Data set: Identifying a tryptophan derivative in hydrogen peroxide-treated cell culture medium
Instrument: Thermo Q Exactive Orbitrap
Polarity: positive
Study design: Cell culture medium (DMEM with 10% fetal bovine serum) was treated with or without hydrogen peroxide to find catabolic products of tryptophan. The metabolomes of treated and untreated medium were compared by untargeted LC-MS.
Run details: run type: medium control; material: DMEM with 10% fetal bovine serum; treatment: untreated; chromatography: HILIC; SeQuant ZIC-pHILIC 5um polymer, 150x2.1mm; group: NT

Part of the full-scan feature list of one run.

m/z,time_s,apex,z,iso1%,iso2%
212.1503,707,1.1e5,-,-,-
117.9681,707,6.0e4,-,-,-
132.0503,707,5.8e4,-,-,-
213.0938,707,4.7e4,-,-,-
84.0643,707,4.6e4,-,-,-
97.0765,707,4.0e4,-,-,-
309.1282,709,1.8e5,-,-,-
195.0025,709,1.8e5,-,-,-
72.0563,709,1.4e5,-,-,-
429.1749,709,1.0e5,-,-,-
331.1101,709,9.3e4,-,-,-
278.0625,709,9.3e4,-,-,-
81.5160,709,8.6e4,-,-,-
102.0319,709,7.3e4,-,-,-
744.3161,709,5.1e4,-,-,-
165.1263,709,4.2e4,-,-,-
121.0690,709,3.9e4,-,-,-
215.0935,709,3.5e4,-,-,-
117.0466,709,3.4e4,-,-,-
284.0519,709,3.2e4,-,-,-
98.0605,709,2.8e4,-,-,-
106.0297,710,9.8e4,-,-,-
156.1119,710,8.6e4,-,-,-
428.1781,710,8.3e4,-,-,-
311.0841,710,7.6e4,-,-,-
175.1074,710,6.3e4,-,-,-
140.0426,710,6.3e4,-,-,-
235.1142,710,4.1e4,-,-,-
96.0449,710,2.8e4,-,-,-
277.1151,712,9.9e4,-,-,-
194.0839,712,9.0e4,-,-,-
259.1125,712,8.4e4,-,-,-
128.0318,712,7.7e4,-,-,-
430.1721,712,7.4e4,-,-,-
489.1133,712,5.3e4,-,-,-
713.1292,712,4.9e4,-,-,-
89.5278,712,3.6e4,-,-,-
341.0262,712,3.5e4,-,-,-
128.0707,712,3.1e4,-,-,-
91.0296,712,2.8e4,-,-,-
89.0369,713,3.8e5,-,-,-
157.0797,713,3.5e5,-,-,-
147.0760,713,1.2e5,-,-,-
278.1121,713,1.0e5,-,-,-
448.2166,713,8.7e4,-,-,-
417.0898,713,8.3e4,-,-,-
490.1104,713,7.5e4,-,-,-
226.0493,713,7.4e4,-,-,-
325.0419,713,6.9e4,-,-,-
252.1068,713,5.2e4,-,-,-
169.0456,713,4.9e4,-,-,-
144.0653,713,3.7e4,-,-,-
84.0562,713,3.6e4,-,-,-
93.0453,713,3.5e4,-,-,-
133.8426,713,3.2e4,-,-,-
339.1000,713,3.0e4,-,-,-
119.1289,713,3.0e4,-,-,-
395.1081,714,2.7e5,1,12,-
117.9911,714,1.8e5,-,-,-
290.0194,714,1.8e5,-,-,-
118.1307,714,1.6e5,-,-,-
625.1138,714,1.5e5,-,-,-
84.0580,714,1.1e5,-,-,-
119.0341,714,1.1e5,-,-,-
423.0781,714,8.9e4,-,-,-
261.9734,714,7.6e4,-,-,-
210.0719,714,7.4e4,-,-,-
297.0337,714,6.0e4,-,-,-
714.1264,714,6.0e4,-,-,-
380.0940,714,5.8e4,-,-,-
114.0664,714,5.6e4,-,-,-
86.0647,714,5.1e4,-,-,-
111.0749,714,4.9e4,-,-,-
455.0744,714,3.5e4,-,-,-
791.1523,714,3.4e4,-,-,-
113.0001,714,3.3e4,-,-,-
339.0543,714,2.9e4,-,-,-
326.0393,716,8.3e4,-,-,-
213.1590,716,3.4e4,-,-,-
132.0767,717,1.8e5,-,-,-
213.0395,717,1.7e5,-,-,-
205.0813,717,1.5e5,-,-,-
216.0139,717,1.2e5,-,-,-
107.0679,717,6.0e4,-,-,-
185.1229,717,6.0e4,-,-,-
164.0906,717,4.8e4,-,-,-
207.0755,717,4.2e4,-,-,-
445.0596,717,3.9e4,-,-,-
166.0861,717,3.7e4,-,-,-
237.9957,717,2.8e4,-,-,-
249.9982,717,2.8e4,-,-,-
150.1122,717,2.7e4,-,-,-
340.0268,719,2.8e5,-,-,-
234.0243,719,2.7e5,-,-,-
206.0783,719,2.0e5,-,-,-
204.0859,719,2.0e5,-,-,-
626.1113,719,1.6e5,1,27,-
159.0762,719,1.2e5,-,-,-
150.0135,719,8.0e4,-,-,-
113.0712,719,6.2e4,-,-,-
312.0013,719,6.0e4,-,-,-
262.1284,719,4.6e4,-,-,-
185.1135,719,3.4e4,-,-,-
185.0230,719,3.4e4,-,-,-
652.0512,719,3.0e4,-,-,-
176.1028,720,3.6e5,-,-,-
608.0878,720,3.5e5,-,-,-
631.0667,720,8.0e4,-,-,-
138.0548,720,7.0e4,-,-,-
184.1645,720,6.8e4,-,-,-
139.0499,720,5.6e4,-,-,-
166.0263,720,3.9e4,-,-,-
112.0508,720,3.6e4,-,-,-
275.0380,720,3.6e4,-,-,-
172.0732,720,3.3e4,-,-,-
166.9796,720,2.7e4,-,-,-
112.0872,721,6.7e4,-,-,-
214.0985,721,6.3e4,-,-,-
630.0696,721,5.0e4,-,-,-
325.0550,721,4.4e4,-,-,-
125.0710,721,4.0e4,-,-,-
82.0143,721,3.5e4,-,-,-
122.0714,721,3.3e4,-,-,-
103.9556,721,3.1e4,-,-,-
121.9580,721,3.1e4,-,-,-
260.0521,722,1.9e5,-,-,-
261.0490,722,5.6e4,-,-,-
308.0899,722,4.7e4,-,-,-
246.1553,724,9.1e4,-,-,-
616.1500,724,7.3e4,-,-,-
230.1855,724,6.0e4,-,-,-
615.1532,724,5.8e4,-,-,-
324.0582,724,5.3e4,-,-,-
338.3406,724,4.3e4,-,-,-
358.1209,724,3.8e4,-,-,-
282.0341,724,3.4e4,-,-,-
170.0550,724,3.0e4,-,-,-
184.2106,725,6.8e4,-,-,-
247.1523,725,4.7e4,-,-,-
158.0809,725,4.1e4,-,-,-
381.0783,725,4.1e4,-,-,-
211.9261,725,3.1e4,-,-,-
223.0558,725,2.9e4,-,-,-
365.1043,726,3.7e5,1,13,-
191.9838,726,7.6e4,-,-,-
171.0051,726,4.8e4,-,-,-
192.0798,726,4.7e4,-,-,-
576.1918,726,3.5e4,-,-,-
360.1489,728,1.6e5,-,-,-
228.0365,728,5.5e4,-,-,-
192.9870,728,3.7e4,-,-,-
82.0144,728,3.4e4,-,-,-
281.0564,728,3.3e4,-,-,-
251.0897,728,3.0e4,-,-,-
118.0864,729,2.2e5,-,-,-
193.0315,729,3.4e4,-,-,-
195.0424,729,3.1e4,-,-,-
191.8866,729,2.9e4,-,-,-
157.0799,731,3.8e5,-,-,-
232.0939,732,3.4e5,1,8,4
214.0138,732,2.5e5,-,-,-
218.1493,732,1.1e5,-,-,-
219.1464,732,5.7e4,-,-,-
149.0306,732,5.5e4,-,-,-
294.9715,732,4.0e4,-,-,-
300.0611,732,2.7e4,-,-,-
231.0969,733,2.0e5,1,10,88
100.0220,733,1.9e5,-,-,-
212.1509,733,8.7e4,-,-,-
156.1124,733,8.4e4,-,-,-
296.0540,733,6.9e4,-,-,-
103.0257,733,4.4e4,-,-,-
165.1265,733,4.0e4,-,-,-
178.0586,733,3.3e4,-,-,-
145.0138,733,3.0e4,-,-,-
184.0265,735,3.0e5,-,-,-
218.0209,735,8.6e4,-,-,-
195.0356,735,5.0e4,-,-,-
236.0720,735,4.8e4,-,-,-
260.0733,735,2.8e4,-,-,-
95.0609,736,1.6e5,-,-,-
235.9956,736,7.1e4,-,-,-
156.0402,736,6.8e4,-,-,-
215.2225,736,2.9e4,-,-,-
134.0811,738,6.9e4,-,-,-
277.0095,738,3.6e4,-,-,-
304.1737,738,3.4e4,-,-,-
156.0411,739,7.6e4,-,-,-
212.0388,739,7.3e4,-,-,-
74.0607,740,9.5e4,-,-,-
192.0815,740,3.4e4,-,-,-
100.0247,740,3.2e4,-,-,-
236.0888,740,2.9e4,-,-,-
275.1703,742,2.9e4,-,-,-
235.0916,742,2.8e4,-,-,-
600.2825,743,4.6e4,-,-,-
101.1078,743,4.4e4,-,-,-
158.1537,744,2.1e5,1,7,-
122.0065,744,1.3e5,-,-,-
137.9838,744,6.5e4,-,-,-
282.1174,744,3.8e4,-,-,-
186.9436,744,3.8e4,-,-,-
276.1666,744,3.2e4,-,-,-
190.9922,746,8.8e4,-,-,-
156.1109,746,4.6e4,-,-,-
232.0060,746,3.0e4,-,-,-
251.0502,746,3.0e4,-,-,-
128.9536,750,2.0e5,-,-,-
162.9287,750,3.5e4,-,-,-
203.2226,751,2.3e5,-,-,-
212.1515,751,7.1e4,-,-,-
120.9725,751,6.6e4,-,-,-
184.1191,752,1.4e5,-,-,-
145.0142,752,2.9e4,-,-,-
262.1501,754,8.7e4,-,-,-
325.0552,754,3.5e4,-,-,-
338.0754,755,3.1e5,1,8,-
146.1651,755,5.1e4,-,-,-
197.0079,755,4.5e4,-,-,-
289.1609,755,3.6e4,-,-,-
96.9578,755,3.3e4,-,-,-
176.0916,755,3.1e4,-,-,-
184.0277,757,1.5e5,-,-,-
406.1882,757,1.1e5,2,31,-
156.0411,757,5.9e4,-,-,-
397.1830,757,3.4e4,-,-,-
194.1018,757,3.1e4,-,-,-
212.0385,758,7.8e4,-,-,-
234.1441,758,5.2e4,-,-,-
144.9501,758,3.1e4,-,-,-
250.0502,759,2.7e5,1,6,5
98.9847,759,8.8e4,-,-,-
414.0462,759,5.5e4,-,-,-
398.0687,759,5.2e4,-,-,-
261.0362,759,4.1e4,-,-,-
261.1548,759,3.6e4,-,-,-
395.0015,759,3.3e4,-,-,-
304.1735,759,3.2e4,-,-,-
88.0763,761,1.9e5,-,-,-
379.0365,761,1.5e5,1,10,-
293.0833,761,1.1e5,1,10,-
320.2170,761,8.8e4,1,17,-
379.0243,761,8.2e4,1,13,15
235.0796,761,7.4e4,-,-,-
243.0257,761,4.5e4,-,-,-
401.0061,761,3.1e4,-,-,-
373.0286,761,3.0e4,-,-,-
691.1222,761,2.8e4,-,-,-
309.1647,762,2.0e5,1,12,-
204.1337,762,4.9e4,-,-,-
331.1466,762,3.7e4,-,-,-
181.0304,765,3.2e4,-,-,-
212.1493,769,5.3e4,-,-,-
156.1110,769,4.1e4,-,-,-
220.0060,770,8.0e4,1,14,14
255.0280,770,5.4e4,-,-,-
239.0505,770,4.6e4,-,-,-
200.9741,770,4.6e4,-,-,-
218.9719,770,4.4e4,-,-,-
313.0004,770,4.3e4,-,-,-
178.9924,772,3.0e5,1,3,-
232.1397,772,1.7e5,1,8,-
333.0913,772,1.1e5,1,10,-
235.9834,772,3.8e4,-,-,-
311.1094,773,2.3e5,1,9,-
310.1123,773,1.7e5,1,8,12
332.0942,773,9.5e4,-,-,-
198.0242,773,6.9e4,-,-,-
184.0287,773,6.5e4,-,-,-
184.1189,774,7.7e4,-,-,-
212.1512,774,6.0e4,-,-,-
156.1118,774,4.2e4,-,-,-
156.0420,774,3.1e4,-,-,-
283.0181,774,3.0e4,-,-,-
227.0631,776,4.0e4,-,-,-
124.0412,777,2.3e5,-,-,-
206.0784,777,1.1e5,1,8,-
205.0814,777,1.0e5,1,7,12
273.0360,777,5.0e4,-,-,-
228.0601,777,4.2e4,-,-,-
212.1495,780,6.5e4,-,-,-
156.0417,782,3.3e4,-,-,-
184.0271,784,8.4e4,-,-,-
212.0380,784,7.3e4,-,-,-
202.9988,784,5.0e4,-,-,-
300.0355,784,4.0e4,-,-,-
612.0222,784,2.9e4,-,-,-
406.0054,785,2.1e5,1,12,-
590.0402,785,9.4e4,1,21,-
422.0349,785,8.5e4,-,-,-
589.0432,785,8.5e4,-,-,-
304.1605,785,5.5e4,-,-,-
268.1023,785,3.3e4,-,-,-
225.0339,785,2.9e4,-,-,-
262.1500,785,2.8e4,-,-,-
405.0084,787,1.8e5,-,-,-
260.0433,787,1.3e5,-,-,-
285.0922,787,1.2e5,-,-,-
399.0801,787,1.1e5,-,-,-
423.0318,787,1.1e5,1,9,-
301.0697,787,1.0e5,-,-,-
281.0289,787,9.1e4,-,-,-
198.0270,787,8.7e4,-,-,-
219.0258,787,8.3e4,-,-,-
223.0740,787,8.3e4,-,-,-
184.0286,787,8.2e4,-,-,-
305.1576,787,6.5e4,-,-,-
203.0006,787,5.4e4,-,-,-
485.1122,787,3.2e4,-,-,-
385.0998,787,2.9e4,1,40,-
284.0582,787,2.8e4,-,-,-
405.0844,787,2.8e4,-,-,-
276.1544,788,7.0e4,-,-,-
277.1515,788,5.4e4,-,-,-
290.0747,788,3.9e4,-,-,-
212.1505,789,7.0e4,-,-,-
246.0633,789,4.0e4,-,-,-
383.1147,791,3.0e5,1,14,4
383.1025,791,2.1e5,1,16,-
105.0427,791,4.0e4,-,-,-
245.0663,791,3.3e4,-,-,-
243.0318,792,1.7e5,-,-,-
193.0942,792,7.0e4,-,-,-
259.0094,792,3.7e4,-,-,-
191.0658,795,1.5e5,-,-,-
203.1059,795,3.3e4,-,-,-
192.0628,796,1.7e5,1,5,-
161.1283,796,5.7e4,-,-,-
265.0136,796,4.1e4,-,-,-
301.0160,796,3.0e4,-,-,-
214.0444,796,2.9e4,-,-,-
291.1289,798,8.0e4,-,-,-
176.0372,800,4.0e4,-,-,-
128.9536,802,1.7e5,-,-,-
186.9435,802,3.4e4,-,-,-
274.0136,802,3.2e4,-,-,-
338.1740,803,1.4e5,-,-,-
142.0516,803,3.9e4,-,-,-
96.9578,803,3.1e4,-,-,-
82.0144,803,3.0e4,-,-,-
295.1492,809,2.9e5,1,10,4
135.0418,809,1.9e5,-,-,-
178.0473,810,3.3e5,1,3,-
200.0292,810,2.9e5,1,4,-
199.0321,810,2.1e5,1,4,6
134.0448,810,1.4e5,-,-,-
291.1541,810,8.1e4,1,14,-
278.0627,810,7.2e4,-,-,-
261.0362,810,7.1e4,-,-,-
177.0503,812,2.3e5,-,-,-
317.1789,812,1.2e5,-,-,-
520.2524,812,4.2e4,1,20,-
156.1116,812,2.8e4,-,-,-
432.0983,813,1.9e5,-,-,-
431.1014,813,1.4e5,-,-,-
450.0730,813,1.1e5,-,-,-
449.0760,813,8.5e4,-,-,-
283.0180,813,7.0e4,-,-,-
243.0257,813,6.5e4,-,-,-
429.0876,813,5.9e4,-,-,-
225.0152,813,5.1e4,-,-,-
454.0802,813,3.8e4,-,-,-
127.0391,813,3.7e4,-,-,-
442.1460,818,1.3e5,-,-,-
464.1280,818,3.5e4,-,-,-
406.1882,819,6.6e4,-,-,-
74.1089,819,3.3e4,-,-,-
142.9480,822,1.3e5,-,-,-
137.9838,822,6.3e4,-,-,-
181.0304,822,2.8e4,-,-,-
201.9721,823,6.2e4,1,14,-
197.0079,824,4.2e4,-,-,-
280.9831,824,2.8e4,-,-,-
176.9612,826,7.3e4,-,-,-
120.9725,826,6.0e4,-,-,-
203.0062,827,1.9e5,1,9,12
122.0065,827,1.4e5,-,-,-
218.9836,827,8.1e4,-,-,-
220.9247,827,5.2e4,-,-,-
223.9539,827,4.1e4,-,-,-
164.9298,827,3.9e4,-,-,-
100.0248,827,3.1e4,-,-,-
242.9984,827,2.8e4,-,-,-
313.0762,829,3.2e4,-,-,-
312.0792,829,2.9e4,-,-,-
217.9496,830,5.1e4,-,-,-
198.9429,830,3.8e4,-,-,-
323.5666,830,2.8e4,2,65,-
74.1084,831,4.3e4,-,-,-
341.0771,834,1.2e5,1,11,-
340.0800,834,9.9e4,-,-,-
309.1048,834,7.7e4,-,-,-
308.1078,836,5.4e4,-,-,-
142.9385,837,5.8e4,-,-,-
224.9784,837,4.5e4,-,-,-
85.0419,837,3.1e4,-,-,-
291.0944,838,3.6e5,1,7,-
290.0974,838,2.2e5,1,9,12
309.0871,840,6.0e4,-,-,-
244.1366,840,4.3e4,-,-,-
